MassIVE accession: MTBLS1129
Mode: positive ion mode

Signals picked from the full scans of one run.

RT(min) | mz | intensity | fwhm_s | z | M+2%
2.69 | 451.495 | 5.2e3 | 2 | - | -
2.69 | 601.656 | 4.9e3 | 2 | 3 | -
2.69 | 446.236 | 3.7e4 | 2 | 2 | -
2.69 | 537.613 | 2.9e4 | 2 | 3 | -
2.69 | 617.363 | 1.7e4 | 2 | 1 | -
2.69 | 568.916 | 1.2e4 | 2 | 3 | -
2.69 | 427.188 | 1.1e4 | 2 | - | -
2.69 | 628.839 | 9.7e3 | 2 | 2 | -
2.69 | 335.617 | 9.6e3 | 2 | - | -
2.69 | 447.233 | 4.8e3 | 3 | - | -
2.69 | 336.190 | 4.8e3 | 3 | - | -
2.70 | 552.275 | 1.8e4 | 3 | 2 | -
2.70 | 542.787 | 1.2e4 | 2 | - | -
2.70 | 615.344 | 7.4e3 | 2 | - | -
2.70 | 575.302 | 6.9e3 | 2 | 3 | -
2.70 | 571.245 | 6.1e3 | 2 | 2 | -
2.70 | 368.515 | 5.7e3 | 2 | 3 | -
2.70 | 560.260 | 2.6e4 | 2 | 2 | -
2.70 | 541.524 | 1.5e4 | 1 | - | -
2.70 | 147.091 | 1.4e4 | 4 | 1 | -
2.70 | 408.764 | 7.9e3 | 2 | - | -
2.70 | 778.135 | 7.4e3 | 2 | - | -
2.70 | 777.883 | 7.4e3 | 2 | 2 | -
2.70 | 330.197 | 4.8e3 | 2 | - | -
2.71 | 437.864 | 1.1e4 | 2 | - | -
2.71 | 215.125 | 1.0e4 | 3 | - | -
2.71 | 373.695 | 9.7e3 | 2 | - | -
2.71 | 379.487 | 8.3e3 | 2 | - | -
2.71 | 218.151 | 6.6e3 | 32 | - | -
2.71 | 328.652 | 6.1e3 | 2 | 2 | -
2.71 | 392.673 | 5.1e3 | 2 | - | -
2.71 | 549.749 | 1.2e4 | 2 | 2 | -
2.71 | 607.843 | 5.2e3 | 2 | - | -
2.72 | 698.377 | 1.4e4 | 2 | 2 | -
2.72 | 255.942 | 1.2e4 | 3 | - | -
2.72 | 478.570 | 7.8e3 | 2 | 3 | -
2.72 | 632.828 | 6.2e3 | 2 | 2 | -
2.72 | 573.308 | 2.9e4 | 2 | 2 | -
2.72 | 511.759 | 2.1e4 | 2 | - | -
2.72 | 511.507 | 1.8e4 | 2 | 2 | -
